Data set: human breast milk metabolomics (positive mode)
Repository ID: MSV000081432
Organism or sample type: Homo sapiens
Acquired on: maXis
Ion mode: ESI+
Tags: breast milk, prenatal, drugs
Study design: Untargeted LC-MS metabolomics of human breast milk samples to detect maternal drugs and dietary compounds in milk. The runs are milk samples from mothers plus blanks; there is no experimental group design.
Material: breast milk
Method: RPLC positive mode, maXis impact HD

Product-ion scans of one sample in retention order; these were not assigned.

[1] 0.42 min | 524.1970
165.0553 999
182.0815 897
136.0760 811
184.0730 719
147.0455 194
183.0849 177
166.0590 163
123.0448 152
145.0503 133
119.0482 121
180.0538 118
185.0775 111
86.0975 107
137.0781 78
165.0862 62
435.1154 61
186.0170 60
306.0709 60
305.0744 58
307.0930 56
365.0975 56
184.0001 53

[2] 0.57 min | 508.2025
120.0810 999
166.0867 816
167.0908 136
121.0844 111
103.0536 67
149.0612 65
163.0617 56
145.0493 52
132.0536 39
131.0486 31
115.0406 30
365.1015 24
122.0874 23
150.0665 21

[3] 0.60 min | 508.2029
120.0809 999
166.0870 802
167.0893 140
149.0600 122
121.0832 86
131.0489 57
365.1029 49
163.0608 47
103.0575 43
111.0427 38
150.0614 36
145.0507 35
127.0384 31
91.0419 30
81.8805 27
107.0532 26
78.9430 25
128.0523 25
394.7180 24
136.0625 24
290.7630 24
51.9154 24

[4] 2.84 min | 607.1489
301.0728 999
302.0767 123
329.0688 108
303.0696 59
146.0684 40
226.0264 33
330.0688 31
255.1269 27
462.2375 24
214.1393 24
513.3268 23
307.0865 23
372.8850 23
292.9297 22
379.0055 22
408.9028 21
286.9320 21
197.1673 20
298.1650 20
389.2438 20

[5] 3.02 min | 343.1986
202.1086 999
145.0471 445
95.0847 323
146.0504 289
228.1253 230
99.0441 220
102.0895 220
96.0866 215
194.0008 207
101.9911 191
123.1151 188
131.0046 183
286.9487 180
84.0788 172
124.1172 172
240.0000 170
97.0262 167
105.0695 167
129.1004 167
155.1157 164
246.1830 162
164.9903 159

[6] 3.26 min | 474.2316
260.1145 999
203.0543 193
123.1176 192
81.0695 154
286.1286 131
115.0395 119
261.1164 115
102.0927 100
216.1277 90
311.0860 87
134.0615 86
93.0553 81
281.0963 81
254.1010 75
197.1282 73
111.0449 72
138.0523 71
156.0783 69
202.1108 69
269.0895 69
159.0259 68
216.1540 68

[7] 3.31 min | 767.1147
183.1497 999
512.2947 657
211.1436 439
102.0575 331
325.6983 253
340.1942 241
112.0843 219
694.2973 207
268.0933 205
190.0893 193
175.1204 190
404.2081 190
555.7618 188
304.1135 178
381.2342 176
456.7249 175
398.2492 163
272.1420 158
399.2542 158
147.0848 156
460.2057 156
447.7234 151

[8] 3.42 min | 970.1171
133.0596 999
613.2922 387
565.2742 339
303.1061 312
418.1342 312
653.7826 248
304.1197 244
785.8559 244
398.2509 212
669.8293 212
211.1456 205
340.1891 200
825.4332 196
339.6857 182
456.7137 182
401.1621 180
786.8535 173
697.3264 171
288.9594 168
568.7328 168
604.3101 166
512.2903 162

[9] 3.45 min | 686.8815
119.0826 999
183.1499 765
282.1805 757
195.0808 691
211.1467 674
230.1138 586
212.1002 377
448.2240 339
202.1231 336
178.0508 325
399.7327 303
263.1363 297
414.2290 297
592.3492 294
379.2305 292
572.3394 292
658.3632 272
448.2561 256
666.3515 248
405.2211 242
252.1080 239
470.2883 237

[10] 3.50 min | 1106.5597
272.1736 999
175.1194 200
273.1748 160
266.0040 120
240.1450 119
884.9413 115
899.4824 115
936.0767 115
963.0204 115
332.2226 114
714.3895 114
738.4443 110
264.8317 109
267.2666 109
461.2723 109
653.3606 109
818.7332 109
821.3174 109
907.4709 109
1090.5121 109
199.0840 107
772.8841 107

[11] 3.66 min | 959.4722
286.1770 999
211.1445 277
183.1506 261
287.1778 115
171.1120 58
858.4069 55
213.1603 45
729.3474 43
189.1227 38
858.8884 37
385.2458 35
268.1686 35
859.4074 33
288.1832 32
728.4097 32
270.1473 30
386.2442 30
284.1611 30
836.8691 29
86.1022 29
788.1231 27
143.1151 26

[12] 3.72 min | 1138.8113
286.1750 999
211.1443 311
287.1825 256
183.1503 221
385.2448 217
195.1017 201
184.1157 199
588.8366 170
148.8960 166
932.3098 162
842.8021 158
988.5671 158
835.2535 149
947.8208 149
1015.6439 147
1038.4948 147
304.0219 135
716.9686 135
849.6602 135
871.6803 135
937.7256 135
149.0998 133

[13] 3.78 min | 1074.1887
286.1758 999
183.1488 342
211.1449 322
287.1783 316
189.1243 99
785.4686 72
190.1285 63
212.1485 62
401.2418 62
171.0710 57
133.0702 53
198.0421 53
591.7589 52
485.7313 50
385.2417 49
748.4229 49
775.3530 48
267.1271 47
667.8092 47
845.7155 47
897.4512 47
322.6551 47

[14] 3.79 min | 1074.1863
286.1765 999
183.1496 419
211.1427 271
287.1802 161
244.0956 99
366.1357 99
485.2162 98
385.2497 95
137.0593 91
173.0845 91
167.0447 84
548.7501 84
171.0816 79
494.2367 79
376.1977 75
687.4410 74
440.2190 73
183.2080 72
202.1248 72
595.2700 72
755.3945 72
795.2096 72

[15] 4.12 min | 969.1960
659.1127 999
333.0699 432
661.1100 230
355.0530 224
660.1138 155
681.1060 146
367.0426 108
683.3751 103
346.8142 101
352.1319 101
110.0712 97
325.2271 97
213.9898 92
679.0636 92
834.7659 92
385.0583 91
457.1884 91
215.1516 86
677.1431 86
104.1163 83
184.1116 83
274.1026 80

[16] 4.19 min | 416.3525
416.3509 999
414.3380 216
162.1000 58
302.9655 58
205.0715 55
259.0823 54
316.9811 54
302.8824 52
278.0783 49
246.9571 49
347.6771 48
348.9718 47
196.0194 46
266.9384 46
385.1562 45
269.9934 44
233.1485 43
275.1227 43
111.0805 42
271.2074 42
177.1272 41
227.0726 41

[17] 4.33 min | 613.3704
312.1803 999
102.0899 265
613.3626 244
180.1335 147
313.1818 135
83.0503 117
463.1826 117
496.8958 113
104.0987 111
178.1261 111
64.0826 109
184.1707 109
298.1616 108
330.9123 105
187.1409 103
233.8928 101
136.0765 100
520.8394 98
191.1788 97
215.0770 97
301.9043 95
482.3372 94

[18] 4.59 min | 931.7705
226.1193 999
211.1463 633
129.1046 453
227.1003 428
245.1301 417
410.2361 408
261.1266 406
169.0954 402
324.2310 400
120.0793 390
136.0751 383
318.1431 360
198.1263 355
217.1358 312
473.2394 306
169.1306 297
268.1678 278
282.1788 274
424.2561 269
382.1340 246
621.8560 246
677.4062 239

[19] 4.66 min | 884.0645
226.1181 999
211.1443 569
340.1779 445
473.2411 432
245.1277 360
183.1483 358
198.1220 351
349.1928 351
136.0779 345
339.2399 339
129.1000 309
536.3018 285
115.0862 283
861.4481 249
169.1381 247
312.1989 243
227.1013 232
678.4210 232
261.1229 226
566.3305 219
226.1539 217
261.0909 217

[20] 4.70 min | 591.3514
278.1912 999
233.1329 296
279.1934 232
117.0700 55
105.0701 48
234.1354 43
280.1946 37
191.0859 30
218.1086 22

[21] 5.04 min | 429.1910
133.0647 999
233.1114 135
107.0903 114
94.0748 105
105.0777 100
218.9307 97
313.9557 97
151.1165 96
157.1003 96
150.0578 94
306.8951 93
316.9294 91
427.1463 91
50.0434 88
123.0831 87
240.0927 85
310.9760 84
134.0713 82
96.0829 79
191.0333 79
192.9338 79
367.1765 79

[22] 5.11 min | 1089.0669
226.1168 999
183.1495 646
286.1400 519
268.1283 504
211.1453 478
624.3737 383
436.2584 374
354.1766 359
323.1698 321
511.2872 319
197.1276 278
257.1235 252
227.1213 242
381.2181 240
110.0703 236
470.2414 224
399.2219 219
408.2597 212
729.4028 202
205.1185 195
371.2303 194
470.2699 192

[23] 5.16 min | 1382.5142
1363.7285 999
410.2372 692
578.2971 615
566.3249 585
1364.7410 568
268.1659 534
465.2087 521
636.2971 508
169.0983 500
367.2336 455
226.1192 442
233.1304 429
211.1471 408
245.1253 397
197.1292 386
584.3088 386
339.2414 382
282.1822 380
453.2502 378
437.2194 367
961.4774 367
584.8112 357

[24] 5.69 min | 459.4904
230.2499 999
231.2522 142
285.0632 128
199.1570 94
398.8643 94
102.0917 92
276.9396 92
266.9810 91
271.0073 86
164.9204 85
232.2591 85
317.1161 83
294.9578 82
188.9483 79
298.1962 79
279.0408 78
95.0937 76
221.1304 76
322.9373 75
357.8925 75
365.1568 73
135.1137 72

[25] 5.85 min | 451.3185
268.2644 999
269.2663 130
133.0650 108
315.1436 79
140.0730 74
109.0991 71
263.1586 67
123.1161 55
240.9064 53
208.9152 52
331.9472 51
391.1600 48
388.9223 47
225.1776 46
313.1916 46
141.0770 44
348.8977 44
375.1994 43
239.0403 42
241.1255 42
376.8376 42
267.7055 41

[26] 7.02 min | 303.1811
171.0155 999
153.0040 631
137.0082 425
121.0147 325
155.0188 313
219.0865 222
156.0191 162
131.0869 159
173.0092 145
221.1023 145
172.0170 129
109.1031 109
117.0670 107
138.9880 103
105.0686 100
119.0888 100
122.0116 100
156.9968 100
154.0026 99
91.0519 97
139.0101 97
267.2188 96

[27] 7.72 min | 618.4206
247.2081 999
540.0170 731
477.9837 577
147.0807 436
121.0667 427
291.2316 418
558.0332 365
124.0818 357
393.9662 334
272.9313 326
496.0099 317
133.0902 304
341.2137 304
289.9421 299
352.9379 290
436.7886 290
98.0018 286
149.0974 286
292.9229 286
331.2269 286
451.2728 277
260.9286 269

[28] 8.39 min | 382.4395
382.4397 999
228.7980 132
215.2604 127
86.0994 115
301.1308 115
137.1288 110
331.8129 95
184.0777 93
214.2536 93
229.8968 93
253.0480 93
323.8338 93
209.0472 87
342.2459 87
165.1255 86
156.0827 84
116.9703 83
239.0308 83
280.9694 83
325.2375 83
119.8449 80
170.9957 77

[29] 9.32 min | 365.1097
365.1100 999
184.8959 161
79.0641 147
85.1036 137
173.0941 135
186.8929 117
117.0728 112
319.2007 112
363.1614 112
305.0893 107
122.9786 105
294.1318 103
242.1139 102
167.1569 100
176.1333 97
158.9637 95
324.1742 95
163.1514 93
251.0755 91
289.1451 91
303.2528 86
98.0836 85

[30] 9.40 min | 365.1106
365.1103 999
257.2325 119
184.8939 111
131.0908 97
159.0570 92
347.0943 90
147.1231 85
158.9668 82
153.0749 79
109.1028 77
165.1308 75
274.2275 75
279.1642 75
123.1223 72
237.8958 71
74.9049 70
119.0582 69
289.1595 67
93.0743 65
160.1117 65
186.2337 65
308.1335 65

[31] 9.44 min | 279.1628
149.0251 999
233.1344 227
201.0537 163
121.0302 143
125.0644 116
151.0918 106
115.0559 105
171.0401 103
190.1360 103
143.0910 102
123.0805 99
220.1308 99
249.8590 93
107.0837 88
117.0740 88
141.0768 88
150.0310 88
178.0793 87
179.0966 87
204.0966 87
157.1001 85
155.0860 82

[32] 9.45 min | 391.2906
149.0266 999
150.0306 141
114.0902 105
389.3130 104
279.1585 95
67.8960 93
122.1124 90
189.0144 90
145.1028 89
264.2705 87
330.2821 86
67.9501 83
251.9189 81
255.0966 79
165.1696 77
213.0189 75
329.1776 74
167.0390 73
184.8923 73
231.1145 70
314.1267 69
158.0879 67

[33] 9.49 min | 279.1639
149.0275 999
191.0886 211
105.0722 184
179.0845 160
193.1115 139
117.0686 137
233.1434 125
91.0551 114
169.1340 107
106.0793 93
219.0609 91
116.0586 86
134.0992 86
150.0326 85
109.0680 83
188.0894 82
202.0579 81
94.0747 77
115.0583 76
206.0931 75
139.0753 74
155.0669 71

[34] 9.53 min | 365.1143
365.1147 999
184.8957 198
305.0938 129
149.0331 99
194.0943 98
203.0570 96
307.1232 95
347.0967 95
124.1181 93
201.1106 92
139.0783 90
201.1642 85
207.9303 85
246.2048 85
297.1538 85
123.1191 82
242.8570 82
236.8936 80
251.0568 80
174.0629 79
95.0920 77
215.1027 77

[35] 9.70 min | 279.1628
149.0254 999
204.0951 190
218.1128 138
219.0594 138
191.0892 135
233.1386 125
103.8927 103
137.0613 101
95.0892 99
179.0819 99
192.1078 99
140.0705 94
202.0515 94
201.0613 90
131.0971 88
155.0935 87
106.0761 83
97.0787 82
173.0505 82
203.0852 82
220.0679 82
151.0332 80

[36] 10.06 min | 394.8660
134.0966 999
322.2530 608
323.2615 441
135.1011 230
324.2639 115
106.0619 112
133.0877 102
393.3144 72
251.1660 69
393.2109 67
355.2465 61
322.6913 56
135.0446 55
207.0666 55
52.9404 55
356.1952 55
313.2065 53
90.9778 52
158.9620 52
254.1220 52
87.0430 51
282.2158 51

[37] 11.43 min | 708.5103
607.3896 999
551.3269 896
495.2648 823
663.4522 767
608.3937 461
552.3317 387
664.4551 361
496.2683 261
609.3909 162
439.2028 150
665.4638 146
553.3260 130
440.2064 80
383.1406 48
497.2671 41
607.5073 40
498.2777 36
124.0774 33
165.1308 33
233.0029 33
185.1177 31
315.1894 31

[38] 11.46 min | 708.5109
551.3283 999
607.3900 873
495.2661 845
608.3940 539
663.4524 500
552.3270 465
439.2039 319
664.4574 255
496.2698 235
609.3979 145
665.4589 111
497.2671 96
553.3342 75
607.4501 69
610.3970 55
666.4969 43
495.9752 42
123.9426 41
484.5581 41
191.1434 40
495.3928 40
497.1906 40

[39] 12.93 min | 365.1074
365.1101 999
158.9650 294
305.0810 241
142.1633 142
165.0625 142
325.1783 140
90.9749 138
229.1662 135
137.1342 133
106.9508 129
298.2417 125
203.0505 123
226.9585 123
135.0009 121
163.1476 121
201.1543 119
184.8901 116
233.0220 114
132.9852 112
144.1326 112
188.1082 112
237.1120 110

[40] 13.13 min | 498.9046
365.1081 999
158.9666 636
226.9535 370
253.1411 170
90.9745 146
347.0988 143
497.3834 143
129.0513 137
453.3717 125
168.0410 121
159.9717 117
317.2092 117
366.1162 117
139.0755 114
174.9574 114
343.2378 110
123.0417 108
254.0972 108
268.1166 107
315.1979 107
359.2186 107
133.9751 105

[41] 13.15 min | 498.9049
365.1063 999
158.9653 304
176.9772 180
226.9495 173
161.0157 171
90.9781 149
305.0872 139
366.1082 135
137.0993 133
257.1131 126
349.1777 126
496.3662 124
163.0055 122
294.9621 117
357.8184 112
193.0932 106
365.2491 104
363.1702 103
179.1044 99
217.0121 99
497.3277 99
171.0850 97

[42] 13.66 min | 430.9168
365.1091 999
158.9639 242
90.9779 183
366.1036 183
226.9492 166
161.0219 157
279.0753 113
297.1105 113
429.3139 113
158.0844 112
185.8850 107
104.0072 106
226.0716 106
206.9930 104
227.0303 103
293.2220 101
131.9788 99
347.0864 99
233.1378 98
148.9818 96
343.2388 95
177.0939 93

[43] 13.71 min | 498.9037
365.1038 999
226.9529 330
158.9648 280
90.9778 187
162.9954 184
366.1151 177
184.9775 153
175.2095 138
297.0717 126
299.1447 124
256.0650 119
347.0852 119
156.9960 116
163.9837 114
177.0106 114
319.1587 109
155.0691 104
497.2248 102
281.0271 100
379.2541 100
249.2183 99
294.9362 99

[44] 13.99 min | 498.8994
365.1053 999
158.9646 819
366.1092 319
226.9494 252
95.0856 177
90.9757 156
214.7589 140
158.0806 138
240.9121 136
185.8947 134
221.1504 134
98.0961 130
107.9702 130
159.9707 130
362.9217 130
64.9318 128
336.2412 126
365.2193 124
267.0418 122
329.2106 122
320.8570 120
348.9452 120

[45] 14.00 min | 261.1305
261.1302 999
164.1051 178
133.0623 130
147.0836 117
220.1732 112
183.0943 88
206.1222 82
257.0699 82
144.0982 78
107.0612 77
163.0678 75
227.1440 69
175.1087 67
204.1384 67
250.2789 66
112.9041 65
146.0976 65
220.1375 65
245.1076 65
174.0948 64
130.0754 63
234.1963 62

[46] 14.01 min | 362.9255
90.9771 999
361.1466 647
158.9643 633
127.0373 487
347.0968 476
231.0916 391
107.9653 281
158.0961 270
145.0567 267
190.0805 260
315.2098 249
240.0950 235
320.1736 224
361.2218 224
318.2699 220
333.0047 220
100.1066 217
174.0712 217
259.0209 217
198.0889 213
350.9642 213
203.0505 206

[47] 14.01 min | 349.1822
349.1835 999
347.1644 105
268.0614 80
270.0529 75
269.0660 65
95.0875 59
263.1321 57
199.0020 55
347.1350 55
265.1318 52
147.0651 51
130.1638 49
140.0091 49
140.1079 48
347.2083 48
140.0655 47
196.9826 46
172.9897 45
192.9497 44
288.2324 43
212.2377 42
186.9881 40
